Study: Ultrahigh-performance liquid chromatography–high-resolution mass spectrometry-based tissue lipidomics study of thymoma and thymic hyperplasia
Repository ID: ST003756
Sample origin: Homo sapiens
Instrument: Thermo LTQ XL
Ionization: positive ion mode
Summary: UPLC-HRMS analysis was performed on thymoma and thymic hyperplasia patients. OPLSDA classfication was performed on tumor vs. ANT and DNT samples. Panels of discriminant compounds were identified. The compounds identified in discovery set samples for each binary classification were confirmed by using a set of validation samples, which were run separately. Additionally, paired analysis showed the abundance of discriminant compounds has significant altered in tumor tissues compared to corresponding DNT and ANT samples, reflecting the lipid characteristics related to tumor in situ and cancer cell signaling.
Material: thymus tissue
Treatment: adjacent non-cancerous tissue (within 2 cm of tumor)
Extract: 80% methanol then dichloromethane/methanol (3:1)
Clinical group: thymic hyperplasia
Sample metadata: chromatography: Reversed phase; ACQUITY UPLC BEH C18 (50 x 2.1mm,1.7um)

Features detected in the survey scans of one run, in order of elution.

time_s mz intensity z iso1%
950 385.360 6.4e3 - -
950 385.341 5.9e3 - -
950 428.387 3.5e3 - -
950 406.339 2.9e3 - -
950 296.186 2.8e3 - -
950 383.400 2.7e3 - -
950 942.815 2.7e3 - -
950 492.404 2.7e3 - -
950 362.151 2.3e3 - -
950 524.652 1.5e3 - -
951 966.215 3.0e3 - -
951 407.339 3.0e3 - -
951 406.321 2.9e3 - -
951 190.098 2.2e3 - -
951 241.556 2.1e3 - -
951 429.240 2.0e3 - -
951 297.243 1.9e3 - -
951 181.102 1.7e3 - -
952 764.675 6.8e3 1 54
952 338.324 4.9e3 - -
952 310.311 2.8e3 - -
952 151.061 2.6e3 - -
952 387.358 2.5e3 - -
952 618.379 2.4e3 - -
952 432.414 2.1e3 - -
952 274.258 1.9e3 - -
952 114.055 1.9e3 - -
952 184.181 1.7e3 - -
953 200.077 7.0e3 - -
953 384.375 5.8e3 - -
953 132.065 3.2e3 - -
953 488.394 2.6e3 - -
953 429.345 2.3e3 - -
953 409.017 2.2e3 - -
953 373.342 1.9e3 - -
953 573.445 1.9e3 - -
953 961.829 1.6e3 - -
954 738.666 4.2e3 - -
954 790.685 3.4e3 - -
954 869.718 2.9e3 - -
954 868.723 2.0e3 - -
954 256.228 1.7e3 - -
955 896.736 3.5e3 - -
955 790.699 2.2e3 - -
955 388.253 2.1e3 - -
955 296.259 2.0e3 - -
956 384.383 5.2e3 - -
956 945.831 4.3e3 - -
956 339.327 4.2e3 - -
956 800.307 3.8e3 - -
956 791.694 3.8e3 - -
956 966.180 3.5e3 - -
956 726.659 3.5e3 - -
956 315.490 2.1e3 - -
956 628.550 1.9e3 - -
956 136.021 1.7e3 - -
956 258.171 1.7e3 - -
956 333.335 1.7e3 - -
957 864.783 4.5e3 - -
957 754.691 2.9e3 - -
957 216.160 2.5e3 - -
957 272.259 2.3e3 - -
957 464.373 2.0e3 - -
957 897.754 1.9e3 - -
957 209.097 1.7e3 - -
958 200.078 6.4e3 - -
958 200.083 2.9e3 - -
958 185.173 2.8e3 - -
958 856.723 2.7e3 - -
958 424.300 2.3e3 - -
958 736.542 2.3e3 - -
958 884.755 2.2e3 - -
958 149.023 2.0e3 - -
958 362.327 2.0e3 - -
958 871.740 1.8e3 - -
958 792.840 1.7e3 - -
958 230.248 1.6e3 - -
959 460.268 6.4e3 - -
959 944.826 4.5e3 - -
959 885.671 4.3e3 1 57
959 256.176 3.7e3 - -
959 125.071 3.0e3 - -
959 302.306 2.5e3 - -
959 129.102 2.4e3 - -
959 494.431 2.2e3 - -
959 425.375 2.2e3 - -
959 283.548 1.8e3 - -
959 103.124 1.7e3 - -
960 895.734 5.4e3 - -
960 768.688 5.4e3 - -
960 1128.315 4.3e3 1 111
960 151.097 3.1e3 - -
960 142.026 2.1e3 - -
960 174.113 2.1e3 - -
960 142.050 2.0e3 - -
961 752.675 6.8e3 1 67
961 401.410 3.0e3 - -
961 901.647 1.9e3 - -
961 198.293 1.8e3 - -
962 157.134 6.1e3 - -
962 273.494 3.4e3 - -
962 710.517 3.1e3 - -
962 357.319 2.6e3 - -
962 450.318 2.5e3 - -
962 115.086 2.3e3 - -
962 338.314 2.2e3 - -
962 921.755 2.1e3 - -
963 429.438 4.5e3 - -
963 1130.314 4.4e3 1 60
963 870.737 3.5e3 - -
963 453.387 3.5e3 - -
963 144.065 2.8e3 - -
963 878.781 2.4e3 - -
963 480.415 2.2e3 - -
963 300.202 2.1e3 - -
963 192.138 1.6e3 - -
964 200.076 6.6e3 - -
964 753.686 3.1e3 - -
964 152.947 2.1e3 - -
964 128.082 1.8e3 - -
965 242.176 5.4e3 - -
965 237.112 4.4e3 - -
965 768.719 2.9e3 - -
965 694.612 2.8e3 - -
965 429.361 2.4e3 - -
965 948.784 2.1e3 - -
965 487.038 1.6e3 - -
966 121.120 6.1e3 - -
966 804.706 4.9e3 1 67
966 386.360 4.0e3 - -
966 384.383 3.7e3 - -
966 864.783 2.9e3 - -
966 158.081 2.4e3 - -
966 191.095 2.3e3 - -
966 678.677 2.2e3 - -
966 298.347 2.1e3 - -
967 200.080 7.1e3 - -
967 384.401 2.7e3 - -
967 384.296 2.6e3 - -
967 344.228 2.4e3 - -
967 352.320 2.0e3 - -
967 385.330 1.8e3 - -
968 429.372 7.4e3 - -
968 385.341 5.2e3 - -
968 894.752 3.7e3 - -
968 209.154 3.3e3 - -
968 132.065 2.9e3 - -
968 618.344 2.6e3 - -
968 472.447 2.3e3 - -
968 319.304 2.0e3 - -
968 1047.801 1.7e3 - -
969 387.356 2.8e3 - -
969 296.259 2.6e3 - -
969 105.069 2.4e3 - -
969 787.620 2.4e3 - -
969 761.605 2.0e3 - -
969 1111.658 1.5e3 - -
970 125.071 3.5e3 - -
970 771.645 3.3e3 - -
970 241.542 2.6e3 - -
970 748.716 1.9e3 - -
970 385.374 1.7e3 - -
971 178.159 4.2e3 - -
971 361.366 1.8e3 - -
972 392.293 3.1e3 - -
972 922.768 2.5e3 - -
972 135.002 2.2e3 - -
972 458.403 2.0e3 - -
972 339.323 2.0e3 - -
972 850.787 1.7e3 - -
973 144.102 7.0e3 - -
973 897.752 4.6e3 1 54
973 438.348 1.8e3 - -
974 151.035 4.5e3 - -
974 273.494 4.3e3 - -
974 428.393 3.9e3 - -
974 429.343 2.7e3 - -
974 198.124 2.2e3 - -
974 464.372 1.8e3 - -
975 866.779 4.3e3 1 57
975 923.769 3.2e3 - -
975 432.414 2.5e3 - -
975 1142.289 1.4e3 - -
976 1071.345 7.5e3 1 64
976 946.842 7.1e3 1 58
976 384.320 5.5e3 - -
976 429.434 3.7e3 - -
976 895.816 3.6e3 - -
976 813.635 3.1e3 - -
976 839.651 3.1e3 - -
976 194.118 3.1e3 - -
976 383.400 2.3e3 - -
976 745.633 2.1e3 - -
976 171.992 1.7e3 - -
977 728.657 4.1e3 - -
977 163.133 2.9e3 - -
977 917.696 2.6e3 - -
977 384.277 2.4e3 - -
977 792.842 2.3e3 - -
977 340.925 2.2e3 - -
